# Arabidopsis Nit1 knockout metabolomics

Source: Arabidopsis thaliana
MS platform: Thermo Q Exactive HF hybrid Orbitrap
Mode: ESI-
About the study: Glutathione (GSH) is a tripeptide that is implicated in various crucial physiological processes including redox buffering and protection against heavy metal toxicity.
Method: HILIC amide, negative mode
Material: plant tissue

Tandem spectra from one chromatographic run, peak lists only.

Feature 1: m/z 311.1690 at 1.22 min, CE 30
183.0114: 5; 311.1688: 100

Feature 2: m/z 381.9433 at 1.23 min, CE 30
126.9039: 100; 254.7747: 16

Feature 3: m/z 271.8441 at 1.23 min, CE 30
126.9040: 100; 254.8177: 12; 271.8441: 13

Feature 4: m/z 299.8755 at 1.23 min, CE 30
126.9040: 100; 254.8181: 7

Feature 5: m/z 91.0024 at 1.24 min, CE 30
56.3979: 90; 57.4960: 100; 58.9240: 95; 61.1080: 86

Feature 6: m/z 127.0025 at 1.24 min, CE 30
126.8744: 1; 126.9040: 100; 126.9269: 1

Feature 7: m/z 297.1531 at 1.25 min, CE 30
183.0115: 4; 297.1530: 100

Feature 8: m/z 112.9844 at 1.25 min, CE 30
68.9944: 100

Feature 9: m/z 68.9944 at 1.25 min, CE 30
68.9944: 100

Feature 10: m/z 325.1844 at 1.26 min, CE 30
183.0137: 1; 184.0192: 1; 216.9482: 1; 325.1845: 100

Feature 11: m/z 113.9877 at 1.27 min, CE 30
68.9945: 100; 69.9978: 84; 113.9881: 9

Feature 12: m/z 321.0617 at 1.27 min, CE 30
68.9969: 10; 115.0025: 8; 164.0470: 6; 175.0393: 12; 177.0187: 11; 178.0628: 6; 190.0267: 7; 190.0628: 7; 191.0345: 27; 192.0423: 35; 203.0347: 10; 205.0503: 28; 206.0580: 21; 207.0659: 18; 219.0296: 25; 221.0816: 47; 234.0533: 25; 247.0247: 9; 249.0768: 22; 262.0486: 14; 277.0719: 100; 321.0618: 75

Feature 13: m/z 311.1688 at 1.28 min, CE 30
183.0111: 2; 184.0194: 2; 311.1690: 100

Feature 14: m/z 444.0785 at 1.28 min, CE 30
61.9870: 100

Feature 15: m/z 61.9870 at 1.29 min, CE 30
61.9870: 100

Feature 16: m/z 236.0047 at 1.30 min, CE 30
61.9871: 100; 79.9561: 12; 172.1335: 5

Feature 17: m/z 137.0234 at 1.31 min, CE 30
93.0334: 100; 137.0234: 27

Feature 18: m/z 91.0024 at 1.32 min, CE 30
62.1164: 98; 76.9755: 100

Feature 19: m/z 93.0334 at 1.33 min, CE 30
53.4187: 1; 65.0384: 2; 68.2198: 1; 89.7978: 1; 93.0334: 100

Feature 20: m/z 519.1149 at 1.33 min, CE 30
93.0334: 16; 137.0234: 100

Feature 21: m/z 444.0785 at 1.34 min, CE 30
61.9870: 100

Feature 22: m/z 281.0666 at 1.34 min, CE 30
161.0600: 5; 163.0392: 31; 164.0471: 10; 177.0187: 23; 178.0629: 56; 179.0344: 6; 192.0422: 70; 193.0864: 5; 194.0579: 11; 206.0217: 4; 207.0324: 13; 207.0658: 100; 209.0814: 5; 224.0325: 12; 225.0766: 15; 237.0768: 51; 253.0718: 17; 281.0668: 89

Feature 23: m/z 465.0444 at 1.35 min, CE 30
82.9529: 100

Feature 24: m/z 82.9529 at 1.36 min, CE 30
66.9579: 8; 82.9529: 100

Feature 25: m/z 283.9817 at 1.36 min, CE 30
82.9529: 100

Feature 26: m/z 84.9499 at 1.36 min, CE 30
52.9602: 1; 68.9550: 7; 84.9500: 100

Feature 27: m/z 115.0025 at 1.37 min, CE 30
71.0126: 100; 87.0076: 38; 115.0026: 67

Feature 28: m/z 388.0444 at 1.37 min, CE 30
82.9529: 100

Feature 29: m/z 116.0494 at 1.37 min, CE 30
116.0243: 1; 116.0495: 100

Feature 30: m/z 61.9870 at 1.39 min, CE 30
61.9870: 100

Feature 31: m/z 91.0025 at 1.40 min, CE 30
56.4975: 84; 57.4365: 94; 59.6296: 100

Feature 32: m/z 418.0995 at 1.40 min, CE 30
61.9871: 100

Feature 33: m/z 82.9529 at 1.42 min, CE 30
66.9579: 7; 82.9529: 100

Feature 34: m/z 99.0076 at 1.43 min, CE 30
71.0126: 100; 99.0075: 22

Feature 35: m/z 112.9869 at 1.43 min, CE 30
68.9944: 100; 72.9920: 6; 112.9860: 7

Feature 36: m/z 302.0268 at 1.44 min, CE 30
61.9871: 100; 239.0314: 4

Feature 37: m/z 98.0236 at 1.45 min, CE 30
63.1567: 5; 68.3759: 5; 74.9197: 5; 98.0235: 100

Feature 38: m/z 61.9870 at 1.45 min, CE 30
61.9870: 100

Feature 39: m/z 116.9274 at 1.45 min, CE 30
59.0125: 1; 73.0282: 6; 99.9246: 16; 106.1367: 1; 116.9274: 100

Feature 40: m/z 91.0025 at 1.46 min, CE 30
53.4230: 100; 87.2878: 100

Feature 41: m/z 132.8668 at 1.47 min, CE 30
71.0127: 2; 115.0028: 2; 132.8668: 100

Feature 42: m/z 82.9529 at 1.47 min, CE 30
66.9579: 7; 82.9529: 100

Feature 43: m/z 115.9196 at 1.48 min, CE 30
64.9045: 21; 89.0133: 31; 99.9246: 22; 115.9197: 100

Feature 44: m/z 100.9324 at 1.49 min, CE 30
52.9477: 1; 59.0126: 2; 65.9777: 1; 73.0281: 4; 100.9324: 100

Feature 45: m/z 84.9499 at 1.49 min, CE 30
68.9550: 7; 84.9499: 100

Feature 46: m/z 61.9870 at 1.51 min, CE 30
61.9870: 100

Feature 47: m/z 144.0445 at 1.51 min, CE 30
144.0445: 100; 144.0718: 1

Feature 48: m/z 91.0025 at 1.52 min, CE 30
50.4957: 100; 52.8813: 91

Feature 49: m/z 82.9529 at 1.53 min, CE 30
66.9579: 7; 82.9529: 100

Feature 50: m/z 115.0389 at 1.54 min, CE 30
71.0126: 100

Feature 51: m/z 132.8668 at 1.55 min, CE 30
71.0126: 2; 115.0024: 5; 132.8668: 100

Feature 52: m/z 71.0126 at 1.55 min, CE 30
53.0020: 8; 57.7861: 1; 68.2675: 1; 68.9966: 1; 71.0125: 100

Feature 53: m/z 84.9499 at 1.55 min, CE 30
68.9550: 7; 84.9500: 100

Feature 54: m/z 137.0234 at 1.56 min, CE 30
93.0334: 100; 137.0234: 27

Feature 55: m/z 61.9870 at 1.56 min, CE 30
61.9870: 100

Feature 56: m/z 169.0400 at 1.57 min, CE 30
84.9498: 2; 122.8933: 3; 125.0244: 2; 132.8667: 2; 134.8648: 10; 155.0203: 1; 169.0400: 100

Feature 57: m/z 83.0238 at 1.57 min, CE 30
66.9579: 100; 83.0238: 46

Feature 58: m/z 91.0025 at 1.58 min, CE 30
52.5436: 100; 55.6089: 88

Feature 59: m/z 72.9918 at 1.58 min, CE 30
60.4076: 2; 72.9918: 100

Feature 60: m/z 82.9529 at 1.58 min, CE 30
66.9579: 7; 82.9529: 100
